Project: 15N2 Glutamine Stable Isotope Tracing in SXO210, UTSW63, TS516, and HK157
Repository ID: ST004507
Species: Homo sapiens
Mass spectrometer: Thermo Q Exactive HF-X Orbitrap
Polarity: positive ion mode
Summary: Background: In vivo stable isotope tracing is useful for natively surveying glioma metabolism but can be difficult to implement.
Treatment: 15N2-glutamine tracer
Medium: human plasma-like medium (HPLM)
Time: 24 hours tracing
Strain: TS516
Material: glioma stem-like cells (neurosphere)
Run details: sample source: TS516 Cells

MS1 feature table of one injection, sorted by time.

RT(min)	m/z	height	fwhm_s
8.76	222.000	4.5e4	22
8.76	398.057	2.6e4	8
8.78	209.058	4.5e5	10
8.78	136.061	3.2e5	15
8.78	194.102	2.6e5	15
8.78	480.055	2.2e5	10
8.78	253.043	1.8e5	13
8.78	496.028	1.3e5	9
8.78	231.040	9.4e4	8
8.78	259.092	7.9e4	7
8.78	329.007	6.8e4	9
8.78	197.053	6.5e4	17
8.78	277.061	6.4e4	13
8.78	102.127	6.4e4	21
8.78	270.021	4.6e4	7
8.78	187.071	4.0e4	12
8.80	232.061	1.5e5	14
8.80	560.077	1.3e5	7
8.80	227.063	1.3e5	10
8.80	344.981	7.0e4	9
8.80	398.994	5.9e4	12
8.80	120.011	5.8e4	8
8.80	239.063	5.7e4	8
8.80	422.958	5.2e4	7
8.80	383.019	4.9e4	6
8.80	85.028	3.3e4	14
8.82	176.091	2.2e5	13
8.82	361.018	1.9e5	10
8.82	191.066	1.7e5	6
8.82	229.021	1.3e5	9
8.82	257.974	1.3e5	10
8.82	514.084	1.3e5	8
8.82	106.106	9.8e4	8
8.82	536.066	9.1e4	6
8.82	506.090	8.5e4	6
8.82	574.021	7.2e4	6
8.82	655.083	6.3e4	8
8.82	232.140	6.0e4	12
8.82	100.112	6.0e4	29
8.82	188.091	5.8e4	16
8.82	273.948	5.7e4	9
8.82	647.090	5.3e4	6
8.82	118.068	5.2e4	46
8.82	124.085	3.9e4	22
8.82	237.991	3.6e4	8
8.84	158.044	2.6e5	8
8.84	251.966	2.0e5	8
8.84	539.121	1.9e5	8
8.84	433.021	1.3e5	6
8.84	373.084	1.2e5	7
8.84	204.134	1.2e5	9
8.84	285.104	1.1e5	7
8.84	641.089	1.0e5	9
8.84	663.071	8.3e4	7
8.84	132.102	7.4e4	25
8.84	492.102	7.2e4	6
8.84	760.582	6.6e4	18
8.84	685.053	6.2e4	8
8.84	361.037	6.0e4	6
8.84	488.042	5.4e4	9
8.84	130.061	5.2e4	23
8.84	289.078	4.4e4	6
8.84	174.033	4.3e4	14
8.84	582.009	3.9e4	7
8.84	172.096	3.6e4	10
8.84	373.096	3.1e4	8
8.85	134.044	4.1e5	9
8.85	88.039	2.5e5	6
8.85	171.112	2.2e5	74
8.85	304.160	1.9e5	9
8.85	268.102	1.3e5	13
8.85	417.047	1.3e5	7
8.85	224.839	1.2e5	9
8.85	242.000	9.3e4	11
8.85	199.107	8.1e4	6
8.85	693.039	7.7e4	11
8.85	130.086	6.9e4	32
8.85	492.239	6.8e4	14
8.85	219.133	6.8e4	10
8.85	701.026	6.7e4	8
8.85	679.044	6.3e4	7
8.85	544.053	4.7e4	7
8.85	193.133	3.3e4	9
8.87	276.154	2.7e5	10
8.87	357.055	2.3e5	8
8.87	212.042	7.7e4	8
8.87	466.060	7.4e4	8
8.87	269.099	5.4e4	39
8.87	577.077	5.3e4	14
8.87	72.044	4.2e4	31
8.87	297.081	3.3e4	13
8.89	369.006	3.3e5	10
8.89	384.979	3.2e5	10
8.89	362.998	3.2e5	9
8.89	283.011	1.7e5	12
8.89	262.139	1.5e5	10
8.89	262.103	1.2e5	12
8.89	214.090	1.1e5	35
8.89	106.066	1.1e5	8
8.89	671.058	9.5e4	8
8.89	373.028	8.7e4	7
8.89	649.076	8.5e4	6
8.89	199.180	8.2e4	38
8.89	379.037	7.1e4	7
8.89	122.056	6.9e4	39
8.89	224.071	6.3e4	8
8.89	113.034	5.6e4	8
8.89	342.069	5.5e4	7
8.89	227.066	5.2e4	9
8.89	125.071	5.1e4	16
8.89	300.861	4.5e4	14
8.89	553.110	4.4e4	8
8.89	599.060	3.4e4	7
8.89	310.094	3.2e4	27
8.89	510.025	2.9e4	5
8.89	190.071	2.9e4	13
8.91	346.040	4.8e5	9
8.91	213.098	1.9e5	25
8.91	403.130	1.1e5	41
8.91	106.088	1.0e5	6
8.91	763.113	6.9e4	7
8.91	162.112	6.7e4	14
8.91	184.063	5.3e4	15
8.91	298.985	4.7e4	7
8.91	106.091	4.6e4	13
8.91	406.961	3.9e4	8
8.91	320.968	3.6e4	7
8.91	290.267	3.6e4	8
8.91	106.092	3.5e4	7
8.91	464.234	3.1e4	5
8.93	267.038	2.8e5	12
8.93	210.079	2.3e5	31
8.93	830.153	1.5e5	8
8.93	768.119	1.4e5	13
8.93	224.841	1.1e5	21
8.93	223.136	1.1e5	7
8.93	325.061	1.0e5	9
8.93	289.019	9.8e4	10
8.93	117.102	7.3e4	86
8.93	469.048	6.8e4	8
8.93	615.152	6.1e4	13
8.93	200.058	4.4e4	6
8.93	954.103	4.3e4	10
8.93	134.117	4.2e4	12
8.93	852.013	2.8e4	8
8.93	77.622	2.7e4	26
8.95	447.065	4.2e5	9
8.95	376.992	3.2e5	20
8.95	405.008	1.9e5	10
8.95	98.060	9.2e4	13
8.95	383.995	9.2e4	10
8.95	208.169	7.5e4	56
8.95	390.987	7.2e4	10
8.95	304.993	6.3e4	12
8.95	396.962	6.0e4	5
8.95	683.998	5.6e4	10
8.95	217.081	5.2e4	8
8.95	309.087	5.0e4	24
8.95	349.116	4.9e4	7
8.95	513.012	4.5e4	6
8.95	156.113	4.1e4	8
8.95	392.983	3.6e4	8
8.95	268.132	3.5e4	16
8.95	759.011	3.1e4	9
8.97	359.006	4.3e5	9
8.97	213.047	2.5e5	16
8.97	378.989	1.3e5	9
8.97	126.055	1.3e5	10
8.97	293.133	7.2e4	12
8.97	398.974	6.9e4	9
8.97	414.948	6.1e4	7
8.97	394.963	6.0e4	8
8.97	491.030	4.2e4	12
8.97	100.021	3.9e4	24
8.97	228.232	3.4e4	9
8.97	343.064	2.9e4	5
8.97	78.769	2.8e4	23
8.99	652.050	4.0e5	10
8.99	144.065	3.8e5	10
8.99	96.044	2.9e5	10
8.99	668.024	2.8e5	12
8.99	262.050	2.8e5	20
8.99	646.042	2.7e5	10
8.99	442.963	1.5e5	10
8.99	674.032	1.5e5	9
8.99	690.006	1.5e5	9
8.99	392.965	1.2e5	10
8.99	189.073	1.1e5	37
8.99	168.065	1.1e5	9
8.99	290.144	1.0e5	9
8.99	166.086	5.5e4	15
8.99	416.944	4.8e4	7
8.99	754.014	4.6e4	6
8.99	214.031	4.2e4	16
8.99	158.081	4.1e4	25
8.99	90.074	4.0e4	16
8.99	616.073	3.3e4	5
9.01	291.154	8.0e4	8
9.01	122.106	7.6e4	27
9.01	304.898	6.0e4	6
9.01	80.948	5.3e4	10
9.01	320.872	5.0e4	6
9.01	289.161	4.7e4	6
9.01	338.883	4.4e4	6
9.01	487.162	3.7e4	5
9.01	82.052	3.0e4	44
9.01	415.959	2.9e4	6
9.03	371.996	4.1e5	10
9.03	144.927	2.9e5	10
9.03	128.953	2.5e5	10
9.03	387.970	1.7e5	9
9.03	160.901	1.6e5	9
9.03	705.980	5.9e4	8
9.03	431.933	5.3e4	5
9.03	354.011	3.9e4	7
9.03	314.146	3.5e4	24
9.03	306.024	3.5e4	7
9.03	82.945	3.1e4	8
9.05	409.951	1.2e5	8
9.05	507.157	1.1e5	7
9.05	393.978	1.1e5	8
9.05	491.183	7.1e4	10
9.05	112.895	4.6e4	8
9.05	375.936	3.2e4	6
9.07	349.016	1.3e5	12
9.07	371.035	1.3e5	8
9.07	351.011	6.6e4	9
9.07	317.086	4.6e4	12
9.07	387.009	4.4e4	9
9.07	370.998	3.4e4	9
9.09	349.053	2.1e5	10
9.09	314.974	4.9e4	29
9.09	221.076	3.4e4	7
9.09	268.103	2.9e4	9
9.11	137.045	2.9e5	8
9.11	469.201	1.5e5	14
9.11	191.065	1.5e5	9
9.11	122.106	5.9e4	8
9.11	144.982	5.2e4	51
9.11	172.152	5.0e4	13
9.11	420.838	3.8e4	25
9.11	213.123	2.5e4	20
9.12	471.999	2.5e5	15
9.12	362.014	2.1e5	9
9.12	278.880	1.8e5	17
9.12	313.142	1.4e5	112
9.12	368.022	1.0e5	9
9.12	114.055	9.4e4	13
9.12	316.864	9.2e4	19
9.12	732.552	4.8e4	12
9.12	451.002	4.7e4	6
9.12	418.812	4.6e4	13
9.12	280.934	4.6e4	20
9.12	84.064	3.7e4	69
9.12	276.195	3.4e4	7
9.12	591.956	3.4e4	10
9.12	322.077	3.1e4	12
9.12	239.105	3.0e4	27
9.12	777.042	2.6e4	10
9.14	465.991	3.9e5	10
9.14	210.133	3.8e5	19
9.14	262.906	1.6e5	17
9.14	294.854	8.2e4	12
9.14	589.949	6.9e4	9
9.14	398.838	5.4e4	13
9.14	877.045	5.3e4	9
9.14	186.123	5.1e4	48
9.14	195.122	3.8e4	14
9.14	381.149	3.5e4	6
9.14	297.082	3.5e4	10
9.14	493.981	3.0e4	19
9.14	124.085	2.8e4	42
9.16	132.065	4.2e5	9
9.16	487.972	1.6e5	14
9.16	180.086	1.0e5	9
9.16	247.092	9.2e4	7
9.16	396.831	8.2e4	12
9.16	732.028	6.1e4	7
9.16	73.273	5.6e4	7
9.16	414.812	5.0e4	7
9.16	336.893	4.7e4	7
9.16	262.110	4.6e4	46
9.16	118.065	4.2e4	12
9.16	233.058	4.2e4	16
9.16	503.946	3.9e4	12
9.16	467.989	3.9e4	9
9.16	422.827	3.9e4	10
9.16	73.274	2.8e4	8
9.18	136.061	4.0e5	13
9.18	235.092	3.5e5	10
9.18	278.062	2.0e5	9
9.18	205.081	1.5e5	12
9.18	380.857	1.4e5	10
9.18	185.041	1.0e5	8
9.18	192.032	1.0e5	8
9.18	710.045	9.8e4	7
9.18	440.932	9.4e4	9
9.18	256.927	8.6e4	8
9.18	855.063	8.2e4	7
9.18	488.001	8.2e4	10
9.18	177.086	7.9e4	14
9.18	424.958	7.2e4	9
9.18	315.068	7.0e4	12
9.18	466.957	5.5e4	9
9.18	560.890	5.3e4	6
9.18	228.195	5.1e4	15
9.18	611.931	4.8e4	10
9.18	139.111	4.6e4	10
9.18	602.985	4.1e4	5
9.18	346.999	4.0e4	7
9.18	131.118	4.0e4	23
9.18	240.924	4.0e4	9
9.18	611.974	3.8e4	12
9.18	406.853	3.6e4	12
9.18	84.045	3.0e4	8
9.18	322.873	2.9e4	20
9.18	107.007	2.7e4	8
9.18	313.112	2.6e4	20
9.18	213.094	2.6e4	13
9.18	419.314	2.6e4	37
9.20	305.000	4.3e5	8
9.20	320.974	3.5e5	9
9.20	261.036	3.1e5	8
9.20	298.992	2.2e5	8
9.20	85.028	1.5e5	9
9.20	118.122	1.3e5	101
9.20	140.010	1.3e5	7
9.20	336.948	8.9e4	8
9.20	429.020	6.7e4	14
9.20	565.028	6.3e4	6
9.20	176.961	5.6e4	12
9.20	128.070	5.5e4	24
9.20	202.957	5.0e4	9
9.20	386.991	4.7e4	13
9.20	456.906	4.6e4	8
9.20	112.112	4.2e4	43
9.20	748.001	4.0e4	7
9.20	326.887	3.9e4	16
9.20	228.231	2.9e4	12
9.20	383.216	2.5e4	21
9.22	338.846	4.4e4	17
9.22	466.995	3.7e4	15
9.22	315.094	3.7e4	11
9.24	360.995	4.5e4	9
9.24	462.943	3.3e4	9
9.24	232.140	3.0e4	9
9.26	138.029	7.3e4	16
9.26	315.185	4.4e4	9
9.26	390.072	4.1e4	7
9.26	206.066	3.6e4	35
9.26	197.053	3.0e4	7
9.28	166.107	2.7e5	223
9.28	174.895	1.3e5	22
9.28	300.890	7.6e4	21
9.28	315.090	6.5e4	8
9.28	351.040	4.3e4	9
9.28	246.921	3.9e4	28
9.28	268.131	2.6e4	6
9.30	352.116	2.7e5	9
9.30	349.007	1.7e5	12
9.30	305.016	1.2e5	11
9.30	374.098	9.0e4	7
9.30	484.275	6.8e4	11
9.30	206.055	3.9e4	5
9.30	243.026	2.8e4	9
9.32	148.060	3.8e5	6
9.32	437.132	1.6e5	9
9.32	196.877	9.9e4	32
9.32	326.998	5.6e4	12
9.32	459.114	5.2e4	12
9.32	160.920	4.0e4	14
9.32	356.857	3.7e4	8
9.32	139.050	2.9e4	55
9.32	262.895	2.7e4	21
9.34	242.641	3.7e5	11
9.34	475.088	3.5e4	7
9.34	340.883	3.2e4	15
9.36	180.903	2.4e5	21
9.36	156.040	3.5e4	29
9.36	324.898	3.0e4	14
9.36	186.911	2.6e4	8
9.36	393.978	2.6e4	12
9.38	164.929	1.9e5	22
9.40	427.093	4.7e5	9
9.40	449.075	1.9e5	9
9.40	220.925	1.0e5	25
9.40	251.991	8.3e4	13
9.40	236.898	7.7e4	40
9.40	465.049	7.7e4	11
9.40	204.051	6.4e4	15
9.40	273.036	6.1e4	8
9.40	187.024	4.6e4	14
9.40	487.032	4.2e4	8
9.40	122.107	4.2e4	7
9.40	362.854	4.0e4	12
9.40	290.144	3.9e4	8
9.40	242.906	3.8e4	11
9.40	313.028	3.4e4	9
9.40	298.051	3.4e4	6
9.40	254.047	3.4e4	11
